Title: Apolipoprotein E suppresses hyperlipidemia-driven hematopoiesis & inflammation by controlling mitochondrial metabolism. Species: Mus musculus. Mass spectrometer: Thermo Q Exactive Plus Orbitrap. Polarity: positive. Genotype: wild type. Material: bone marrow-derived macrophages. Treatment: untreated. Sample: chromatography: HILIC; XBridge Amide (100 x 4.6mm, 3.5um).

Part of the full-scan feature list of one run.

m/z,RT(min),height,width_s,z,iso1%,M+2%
93.6681,10.92,6.4e5,34,-,-,-
266.9545,10.92,4.4e5,26,-,-,-
93.6662,10.92,4.3e5,122,-,-,-
573.9925,10.92,4.2e5,34,-,-,-
392.0274,10.92,3.2e5,39,-,-,-
166.0170,10.92,1.9e5,13,-,-,-
84.6671,10.92,1.7e5,46,-,-,-
171.1491,10.92,1.7e5,21,-,-,-
433.0290,10.95,1.0e6,42,-,-,-
866.9780,10.95,6.8e5,29,-,-,-
268.9492,10.95,6.0e5,47,-,-,-
773.4955,10.95,3.9e5,29,-,-,-
679.0709,10.95,3.8e5,36,-,-,-
187.0129,10.95,3.8e5,46,-,-,-
188.1918,10.95,3.8e5,59,-,-,-
119.0579,10.95,3.6e5,49,-,-,-
885.5226,10.95,3.3e5,7,-,-,-
66.4451,10.95,2.8e5,52,-,-,-
75.5564,10.95,2.6e5,28,-,-,-
351.2422,10.95,2.6e5,23,-,-,-
84.6679,10.95,2.5e5,24,-,-,-
63.7780,10.95,2.4e5,34,-,-,-
64.2552,10.95,2.1e5,21,-,-,-
433.3337,10.95,2.0e5,11,-,-,-
93.7788,10.95,1.6e5,21,-,-,-
871.9923,10.98,9.6e5,47,-,-,-
690.9923,10.98,9.4e5,38,-,-,-
813.9972,10.98,6.2e5,33,-,-,-
749.9885,10.98,5.0e5,34,-,-,-
228.9834,10.98,3.9e5,36,-,-,-
351.0767,10.98,2.5e5,34,-,-,-
75.5556,10.98,2.2e5,39,-,-,-
608.9906,11.00,1.1e6,39,-,-,-
649.9914,11.00,1.0e6,36,-,-,-
667.4873,11.00,8.4e5,49,-,-,-
105.0460,11.00,8.4e5,23,-,-,-
731.9942,11.00,8.3e5,36,-,-,-
146.0257,11.00,5.1e5,18,-,-,-
854.9964,11.00,3.9e5,20,-,-,-
831.9922,11.00,3.2e5,28,-,-,-
105.4953,11.00,2.6e5,34,-,-,-
104.4929,11.00,2.2e5,28,-,-,-
636.9722,11.00,2.2e5,13,-,-,-
123.0029,11.00,1.8e5,28,-,-,-
186.9637,11.03,3.3e5,24,-,-,-
814.4987,11.03,2.9e5,15,-,-,-
515.0386,11.06,7.8e5,49,-,-,-
772.9944,11.06,7.6e5,20,-,-,-
268.8355,11.06,7.0e5,51,-,-,-
104.9524,11.06,5.8e5,54,-,-,-
104.9981,11.06,5.4e5,60,-,-,-
64.0221,11.06,5.3e5,21,-,-,-
123.0529,11.06,4.8e5,24,-,-,-
187.0160,11.06,2.7e5,20,-,-,-
145.9532,11.06,1.7e5,20,-,-,-
516.9870,11.08,8.8e5,47,-,-,-
692.5180,11.08,8.7e5,13,2,77,-
784.9762,11.08,8.6e5,44,-,-,-
186.9007,11.08,6.6e5,21,-,-,-
351.0302,11.08,6.5e5,34,-,-,-
146.0128,11.08,6.0e5,23,-,-,-
721.4907,11.08,4.6e5,7,-,-,-
680.5157,11.08,3.4e5,24,-,-,-
680.4905,11.08,3.3e5,13,-,-,-
774.5203,11.11,1.1e6,11,2,53,-
856.5228,11.11,9.4e5,11,2,63,-
610.5140,11.11,9.1e5,11,-,-,-
816.0218,11.11,6.4e5,6,-,-,-
569.5139,11.11,5.1e5,11,-,-,-
734.0197,11.11,4.7e5,15,-,-,-
732.4953,11.11,3.9e5,41,-,-,-
190.0027,11.11,3.0e5,13,-,-,-
63.9969,11.14,6.1e5,24,-,-,-
187.0135,11.14,3.5e5,29,-,-,-
858.9891,11.14,3.1e5,13,-,-,-
595.9727,11.14,1.8e5,13,-,-,-
186.9669,11.19,5.6e5,98,-,-,-
274.0272,11.19,4.5e5,18,-,-,-
544.9849,11.19,4.4e5,29,-,-,-
433.0437,11.19,3.6e5,7,-,-,-
598.9903,11.19,3.1e5,47,-,-,-
680.9890,11.19,2.2e5,8,-,-,-
531.9854,11.19,2.1e5,18,-,-,-
64.0180,11.22,1.3e6,8,-,-,-
64.0179,11.22,1.2e6,20,-,-,-
694.9863,11.22,7.4e5,8,-,-,-
187.0920,11.22,7.2e5,57,-,-,-
187.0253,11.22,7.1e5,42,-,-,-
269.0503,11.22,6.8e5,90,-,-,-
64.0190,11.22,6.2e5,16,-,-,-
186.8984,11.22,5.1e5,8,-,-,-
449.9819,11.22,3.5e5,15,-,-,-
217.0056,11.22,3.0e5,8,-,-,-
335.0277,11.22,2.9e5,7,-,-,-
656.9649,11.22,2.2e5,10,-,-,-
450.9778,11.22,2.1e5,10,-,-,-
270.9776,11.25,7.0e5,36,-,-,-
285.9761,11.25,6.5e5,11,-,-,-
556.9948,11.25,5.7e5,42,-,-,-
251.0325,11.25,4.5e5,54,-,-,-
367.9784,11.25,3.5e5,29,-,-,-
187.0220,11.25,3.2e5,8,-,-,-
185.8114,11.25,3.2e5,18,-,-,-
368.9729,11.25,3.0e5,8,-,-,-
104.4934,11.25,2.1e5,10,-,-,-
166.0169,11.25,1.8e5,10,-,-,-
162.0502,11.25,1.4e5,17,-,-,-
638.9962,11.27,5.5e5,8,-,-,-
434.9848,11.27,4.1e5,36,-,-,-
721.0002,11.27,3.6e5,7,-,-,-
130.0500,11.30,4.7e5,21,-,-,-
774.0101,11.30,4.6e5,7,-,-,-
528.9871,11.30,3.1e5,7,-,-,-
191.0400,11.30,2.9e5,21,-,-,-
856.0126,11.30,2.9e5,7,-,-,-
329.0070,11.30,2.5e5,33,-,-,-
610.9879,11.30,1.5e5,7,-,-,-
150.0138,11.30,1.1e5,25,-,-,-
282.9777,11.33,1.1e6,10,-,-,-
610.0046,11.33,9.2e5,10,-,-,-
692.0074,11.33,7.2e5,8,-,-,-
364.9809,11.33,6.1e5,10,-,-,-
178.0589,11.33,4.0e5,15,-,-,-
285.0558,11.33,3.1e5,8,-,-,-
321.9858,11.33,2.7e5,15,-,-,-
405.2099,11.33,2.1e5,134,-,-,-
282.0437,11.33,1.9e5,13,-,-,-
123.9716,11.33,1.8e5,40,-,-,-
391.0071,11.33,1.8e5,7,-,-,-
220.0193,11.33,1.8e5,10,-,-,-
503.9586,11.33,1.8e5,12,-,-,-
330.0976,11.33,1.8e5,10,-,-,-
331.0609,11.33,1.6e5,10,-,-,-
529.9825,11.33,1.2e5,12,-,-,-
551.9641,11.33,1.2e5,12,-,-,-
77.0710,11.33,1.1e5,28,-,-,-
273.0435,11.33,9.2e4,8,-,-,-
258.9335,11.33,7.2e4,15,-,-,-
156.0768,11.36,1.2e6,20,-,-,-
359.1242,11.36,9.3e5,13,1,12,-
458.9950,11.36,6.7e5,10,-,-,-
386.1238,11.36,5.6e5,15,1,16,-
540.9983,11.36,4.1e5,8,-,-,-
315.0871,11.36,3.4e5,13,-,-,-
241.0173,11.36,3.1e5,12,-,-,-
377.9760,11.36,2.9e5,8,-,-,-
430.1614,11.36,2.7e5,12,-,-,-
369.0252,11.36,2.5e5,8,-,-,-
623.0003,11.36,2.4e5,10,-,-,-
402.0978,11.36,2.4e5,12,-,-,-
334.1374,11.36,2.0e5,15,-,-,-
375.0980,11.36,2.0e5,13,-,-,-
347.0435,11.36,2.0e5,10,-,-,-
421.9555,11.36,1.9e5,13,-,-,-
222.0737,11.36,1.8e5,13,-,-,-
349.0747,11.36,1.7e5,8,-,-,-
447.9787,11.36,1.7e5,13,-,-,-
194.9664,11.36,1.6e5,12,-,-,-
461.9736,11.36,1.5e5,12,-,-,-
304.0612,11.36,1.5e5,15,-,-,-
302.1031,11.36,1.3e5,15,-,-,-
271.9671,11.36,1.3e5,18,-,-,-
316.0823,11.36,1.2e5,18,-,-,-
444.0977,11.36,1.2e5,10,-,-,-
459.9790,11.36,9.8e4,10,-,-,-
289.0713,11.36,9.7e4,17,-,-,-
223.0187,11.36,9.6e4,10,-,-,-
246.0325,11.36,6.6e4,28,-,-,-
376.9917,11.38,1.1e6,12,-,-,-
219.0352,11.38,1.0e6,12,-,-,-
235.9673,11.38,6.3e5,13,-,-,-
288.0874,11.38,4.4e5,17,-,-,-
334.0120,11.38,4.2e5,8,-,-,-
362.0950,11.38,3.9e5,12,-,-,-
355.9942,11.38,3.4e5,8,-,-,-
219.0974,11.38,2.0e5,12,-,-,-
193.9826,11.41,1.3e6,12,-,-,-
280.0920,11.41,1.1e6,13,-,-,-
265.1161,11.41,1.1e6,18,1,10,-
215.9646,11.41,5.6e5,13,-,-,-
257.9492,11.41,5.3e5,15,-,-,-
239.9831,11.41,5.1e5,15,-,-,-
297.9676,11.41,4.6e5,12,-,-,-
200.0408,11.41,4.5e5,18,-,-,-
88.0394,11.41,4.0e5,10,-,-,-
553.9925,11.41,3.2e5,8,-,-,-
510.0298,11.41,3.2e5,7,-,-,-
104.1071,11.41,2.7e5,17,-,-,-
532.0115,11.41,2.6e5,8,-,-,-
116.0342,11.41,2.5e5,8,-,-,-
379.9704,11.41,2.2e5,13,-,-,-
104.9528,11.41,2.0e5,28,-,-,-
261.9912,11.41,1.7e5,13,-,-,-
259.9466,11.41,1.7e5,15,-,-,-
370.9838,11.41,1.5e5,7,-,-,-
105.0052,11.41,1.4e5,10,-,-,-
311.0460,11.41,1.3e5,7,-,-,-
74.0237,11.41,1.2e5,10,-,-,-
336.1527,11.41,1.2e5,17,-,-,-
210.0527,11.41,9.6e4,28,-,-,-
